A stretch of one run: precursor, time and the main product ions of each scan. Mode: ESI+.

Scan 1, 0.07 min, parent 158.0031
158.003 (20), 153.956 (10), 146.961 (17), 135.946 (15), 128.951 (29), 125.003 (999), 106.992 (433), 97.008 (354), 84.960 (21), 78.997 (70), 55.935 (23)

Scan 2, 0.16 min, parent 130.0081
130.008 (40), 125.961 (29), 125.003 (11), 124.974 (65), 120.024 (250), 113.964 (49), 107.950 (21), 107.001 (25), 106.963 (129), 102.970 (13), 102.022 (28), 102.013 (18), 97.008 (999), 96.009 (12), 89.940 (12), 88.953 (576), 87.956 (14), 87.004 (129), 84.960 (61), 78.997 (104), 71.930 (12), 60.987 (12), 60.958 (34), 56.965 (10)

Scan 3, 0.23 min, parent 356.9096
338.870 (30), 328.893 (13), 321.860 (10), 320.859 (70), 306.912 (13), 288.922 (208), 220.935 (568), 90.977 (999)

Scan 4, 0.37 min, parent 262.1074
262.108 (298), 258.909 (13), 252.934 (34), 248.967 (245), 248.942 (16), 245.937 (36), 244.936 (999), 244.096 (10), 239.945 (14), 238.949 (29), 234.952 (187), 230.935 (10), 226.108 (46), 218.118 (154), 216.102 (13), 200.107 (34), 193.002 (15), 190.123 (36), 174.992 (13), 172.097 (12), 162.092 (12), 102.970 (11), 90.977 (50), 84.960 (75), 56.965 (16)

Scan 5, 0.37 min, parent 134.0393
134.039 (292), 132.000 (39), 128.979 (13), 125.986 (30), 125.003 (162), 122.995 (19), 120.981 (115), 120.024 (652), 113.964 (24), 111.023 (474), 110.960 (27), 107.086 (24), 106.992 (52), 102.970 (235), 102.013 (48), 101.035 (42), 97.008 (442), 93.013 (22), 92.950 (138), 87.100 (24), 86.097 (31), 84.960 (999), 78.997 (57), 74.931 (18), 56.965 (108)

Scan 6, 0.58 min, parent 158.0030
158.003 (21), 148.019 (11), 128.951 (17), 125.003 (999), 106.992 (418), 97.008 (354), 84.960 (12), 78.997 (70), 55.935 (12)

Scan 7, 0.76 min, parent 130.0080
130.008 (35), 125.961 (19), 124.974 (67), 120.024 (264), 113.964 (50), 107.950 (16), 107.001 (23), 106.963 (141), 102.970 (11), 102.022 (28), 102.013 (17), 97.008 (999), 96.009 (18), 89.940 (10), 88.953 (565), 87.956 (13), 87.004 (136), 84.960 (58), 78.997 (106), 77.999 (12), 71.930 (11), 60.987 (11), 60.958 (43), 56.965 (13)

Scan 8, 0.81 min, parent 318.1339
318.134 (766), 313.907 (108), 312.931 (206), 308.909 (331), 306.893 (59), 305.900 (67), 304.900 (656), 300.885 (239), 295.895 (212), 294.918 (999), 293.893 (63), 291.902 (69), 290.897 (438), 290.102 (688), 285.007 (71), 272.091 (393), 267.293 (55), 262.910 (62), 260.912 (73), 250.943 (53), 248.941 (346), 230.930 (65), 224.941 (82), 206.929 (65), 204.934 (69), 163.100 (115), 84.960 (128)

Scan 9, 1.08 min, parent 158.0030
158.003 (22), 148.019 (11), 146.961 (11), 128.951 (15), 125.003 (999), 106.992 (424), 97.008 (363), 84.960 (10), 78.997 (67), 55.935 (13)

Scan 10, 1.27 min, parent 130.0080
130.008 (36), 125.961 (20), 125.003 (11), 124.974 (61), 120.024 (258), 113.964 (48), 107.951 (12), 107.001 (19), 106.963 (144), 102.970 (12), 102.022 (21), 102.013 (18), 101.025 (11), 99.012 (10), 97.008 (999), 96.009 (18), 89.940 (10), 88.953 (599), 87.956 (16), 87.004 (140), 86.026 (12), 84.960 (56), 78.997 (111), 60.987 (14), 60.958 (45), 56.965 (10)

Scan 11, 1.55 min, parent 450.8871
432.875 (126), 415.861 (57), 414.865 (999), 354.870 (215), 78.049 (43)

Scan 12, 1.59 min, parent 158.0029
158.003 (19), 148.019 (11), 146.961 (11), 128.951 (17), 125.003 (999), 106.992 (418), 97.008 (356), 84.960 (13), 78.997 (69), 55.935 (13)

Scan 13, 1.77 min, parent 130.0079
130.008 (34), 125.961 (20), 124.974 (56), 120.024 (259), 113.964 (41), 107.951 (11), 107.001 (16), 106.963 (126), 102.022 (20), 102.013 (19), 97.008 (999), 96.009 (11), 88.953 (539), 87.956 (12), 87.004 (129), 86.026 (11), 84.960 (45), 78.997 (110), 68.952 (12), 60.987 (13), 60.958 (43), 56.965 (13)

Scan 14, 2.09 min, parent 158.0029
158.003 (21), 148.019 (10), 128.951 (12), 125.003 (999), 106.992 (430), 97.008 (370), 84.960 (11), 78.997 (70), 55.935 (10)

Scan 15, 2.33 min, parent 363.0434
363.044 (515), 354.062 (89), 353.059 (999), 350.871 (13), 344.054 (60), 336.051 (31), 335.048 (352), 320.900 (10), 317.037 (69), 289.097 (23), 279.091 (10), 278.012 (30), 271.086 (34), 260.001 (11), 250.938 (26), 232.928 (46), 231.995 (18), 226.050 (122), 209.043 (10), 208.039 (259), 198.055 (37), 180.044 (66), 84.960 (83), 56.965 (11)

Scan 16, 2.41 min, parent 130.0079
130.008 (37), 125.961 (20), 124.974 (56), 120.024 (256), 113.964 (89), 107.001 (12), 106.963 (139), 102.022 (18), 102.013 (16), 97.008 (999), 96.009 (32), 88.953 (568), 87.956 (15), 87.004 (269), 86.026 (19), 84.960 (32), 78.997 (114), 77.999 (22), 68.952 (17), 60.987 (10), 60.958 (44)

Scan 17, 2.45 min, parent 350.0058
347.001 (18), 346.001 (89), 345.000 (999), 336.992 (17), 335.994 (113), 326.989 (132), 308.978 (26), 290.011 (106), 282.904 (17), 272.001 (114), 250.006 (21), 231.995 (47), 220.935 (21), 90.977 (176), 58.995 (83)

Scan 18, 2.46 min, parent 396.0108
378.871 (42), 372.994 (37), 368.886 (24), 368.015 (11), 364.013 (15), 363.010 (218), 350.875 (11), 346.003 (71), 345.000 (999), 326.989 (126), 308.976 (27), 290.011 (56), 272.001 (67), 231.996 (14), 58.995 (31)

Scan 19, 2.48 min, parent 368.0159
363.010 (210), 346.002 (52), 345.000 (999), 330.391 (17), 326.988 (114), 321.886 (11), 314.875 (15), 310.891 (15), 308.979 (21), 290.012 (65), 272.000 (70), 271.034 (11), 261.210 (11), 250.938 (20), 232.928 (24), 231.994 (24), 156.012 (14), 58.996 (40)

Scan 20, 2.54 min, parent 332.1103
332.110 (999), 330.386 (22), 329.887 (31), 327.882 (17), 321.387 (24), 320.882 (64), 318.881 (20), 314.879 (80), 308.904 (113), 303.896 (26), 300.122 (75), 296.911 (29), 290.895 (39), 288.893 (25), 251.109 (15), 250.938 (21), 232.928 (69), 204.804 (20), 155.939 (18), 149.060 (393), 105.034 (26), 92.063 (15), 84.960 (31)

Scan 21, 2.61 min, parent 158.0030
158.003 (22), 148.018 (11), 128.951 (13), 125.003 (999), 106.992 (438), 97.008 (354), 84.960 (11), 78.997 (76)

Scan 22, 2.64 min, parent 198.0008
198.001 (427), 184.960 (26), 179.990 (46), 176.013 (36), 175.984 (26), 175.955 (46), 174.985 (999), 166.950 (11), 158.003 (68), 156.974 (72), 125.003 (111), 106.992 (45), 97.008 (15), 84.960 (37)

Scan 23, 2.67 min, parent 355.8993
341.885 (121), 340.866 (81), 332.879 (554), 329.895 (136), 327.888 (275), 323.876 (152), 320.889 (258), 320.856 (94), 318.881 (575), 314.876 (609), 309.877 (117), 308.907 (316), 298.893 (68), 290.897 (281), 288.922 (123), 220.935 (547), 145.874 (62), 97.046 (62), 90.977 (999), 84.929 (60)

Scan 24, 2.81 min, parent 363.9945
360.986 (25), 359.991 (85), 358.989 (999), 350.984 (13), 349.983 (39), 346.900 (64), 340.978 (144), 336.916 (33), 322.967 (33), 318.903 (34), 250.938 (16), 232.928 (30), 74.931 (17)

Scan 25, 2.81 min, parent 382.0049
382.007 (11), 377.000 (200), 359.992 (62), 358.989 (999), 340.978 (127), 322.967 (23), 312.878 (22)

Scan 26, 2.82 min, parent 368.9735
364.910 (25), 362.983 (19), 359.990 (85), 358.989 (999), 346.899 (26), 345.009 (13), 343.915 (12), 341.888 (15), 340.979 (111), 332.879 (62), 328.987 (15), 327.884 (24), 323.873 (20), 322.967 (18), 309.874 (16), 232.928 (66), 181.029 (12), 92.050 (12), 89.088 (11)

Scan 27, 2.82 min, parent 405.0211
382.003 (10), 376.999 (198), 364.911 (44), 359.992 (59), 358.989 (999), 357.359 (12), 354.876 (16), 346.900 (57), 340.979 (118), 322.969 (17), 250.939 (35), 232.929 (41), 74.931 (10)

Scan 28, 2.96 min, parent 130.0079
130.008 (36), 125.961 (13), 125.002 (11), 124.974 (65), 120.024 (238), 113.964 (132), 107.950 (11), 106.963 (134), 102.022 (14), 102.013 (16), 97.008 (999), 96.009 (56), 95.031 (21), 88.953 (583), 87.956 (16), 87.004 (426), 86.026 (23), 86.007 (21), 84.960 (19), 79.018 (12), 78.997 (116), 77.999 (29), 68.952 (30), 60.987 (12), 60.958 (43), 57.070 (12), 56.965 (14)

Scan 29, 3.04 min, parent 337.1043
337.104 (709), 334.884 (27), 332.932 (32), 332.892 (188), 326.921 (24), 318.903 (104), 314.926 (631), 314.881 (369), 313.929 (35), 309.908 (132), 308.907 (912), 301.884 (21), 300.882 (76), 296.915 (245), 296.872 (79), 295.918 (219), 294.916 (46), 291.895 (160), 290.896 (999), 286.933 (231), 280.918 (21), 272.883 (20), 268.915 (32), 258.937 (36), 250.938 (42), 232.929 (104), 194.116 (20), 86.890 (16), 84.960 (38), 58.066 (16), 51.028 (14), 50.911 (13)

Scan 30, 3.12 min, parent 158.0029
158.003 (20), 148.018 (14), 125.003 (999), 106.992 (427), 97.008 (366), 84.960 (10), 78.997 (70)

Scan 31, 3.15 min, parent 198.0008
198.001 (403), 184.961 (31), 179.990 (47), 176.013 (56), 175.984 (27), 175.955 (56), 174.985 (999), 166.950 (12), 158.003 (91), 156.974 (68), 125.003 (162), 106.992 (66), 97.008 (23), 84.960 (43)

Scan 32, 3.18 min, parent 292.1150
292.115 (999), 288.893 (7), 275.977 (6), 274.144 (8), 266.928 (8), 262.918 (30), 257.967 (10), 253.913 (11), 252.927 (7), 250.938 (45), 248.165 (42), 246.113 (10), 242.923 (29), 234.916 (7), 233.919 (20), 232.928 (106), 228.102 (44), 220.134 (8), 214.918 (18), 204.933 (11), 200.108 (7), 158.927 (5), 90.976 (10), 84.960 (23)

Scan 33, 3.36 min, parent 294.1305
294.131 (999), 276.978 (6), 276.174 (64), 275.978 (61), 271.956 (11), 270.954 (43), 268.912 (10), 266.950 (24), 259.908 (5), 258.967 (22), 258.909 (12), 257.968 (132), 248.941 (139), 231.117 (22), 230.930 (46), 226.937 (11), 217.933 (20), 216.094 (12), 212.940 (5), 191.086 (10), 90.977 (13), 84.960 (11), 84.081 (6), 58.066 (20)

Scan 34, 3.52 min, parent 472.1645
472.165 (999), 444.838 (34), 444.171 (155), 426.832 (45), 416.846 (118), 412.876 (100), 398.835 (122), 365.968 (27), 286.130 (38), 269.130 (40), 254.141 (100), 253.133 (106), 226.146 (55), 225.140 (145), 225.104 (47), 162.092 (103), 151.100 (31), 135.105 (26), 117.997 (31), 99.987 (22)

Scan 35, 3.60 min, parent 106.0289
102.971 (46), 97.008 (999), 95.049 (21), 95.031 (55), 92.018 (213), 88.952 (30), 86.026 (22), 84.960 (196), 83.013 (445), 82.966 (15), 79.054 (26), 78.997 (138), 74.008 (25), 64.955 (917), 64.928 (87), 60.987 (28), 60.958 (22), 56.965 (226), 56.050 (21)

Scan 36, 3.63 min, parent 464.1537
464.153 (999), 446.865 (36), 436.030 (34), 435.026 (47), 433.130 (18), 432.126 (191), 428.854 (90), 419.115 (13), 419.015 (50), 418.110 (181), 418.020 (103), 417.015 (75), 404.133 (14), 400.853 (55), 392.134 (15), 386.085 (12), 368.891 (17), 358.091 (38), 264.247 (9), 218.080 (9)

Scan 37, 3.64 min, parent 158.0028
158.003 (19), 148.018 (14), 125.003 (999), 106.992 (415), 97.008 (347), 78.997 (67)

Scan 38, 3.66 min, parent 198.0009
198.001 (439), 192.995 (11), 184.961 (37), 179.990 (45), 176.013 (82), 175.984 (24), 175.955 (56), 174.985 (999), 166.950 (15), 161.958 (11), 158.003 (143), 156.974 (68), 125.003 (247), 106.992 (120), 97.008 (35), 84.960 (45)

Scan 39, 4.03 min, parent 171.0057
148.977 (37), 148.018 (302), 147.990 (66), 142.984 (14), 139.018 (12), 130.966 (15), 130.008 (171), 129.979 (27), 124.974 (115), 120.024 (104), 106.963 (223), 102.970 (19), 97.008 (178), 89.071 (86), 88.953 (999), 87.956 (31), 84.960 (71), 83.086 (13), 78.997 (23), 72.045 (43), 60.958 (13)

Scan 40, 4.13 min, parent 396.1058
396.105 (999), 386.886 (45), 378.870 (406), 368.880 (507), 367.867 (37), 359.875 (53), 350.872 (165), 302.084 (30), 290.898 (40), 290.760 (34), 267.994 (58), 261.764 (33), 220.028 (56), 204.033 (124), 83.051 (28), 75.961 (26)

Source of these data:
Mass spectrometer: Q Exactive
Study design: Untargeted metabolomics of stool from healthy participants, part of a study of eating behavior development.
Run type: standard
Method: C18 RP-UHPLC, Q Exactive, positive mode
Project: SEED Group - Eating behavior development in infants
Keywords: Metabolomics
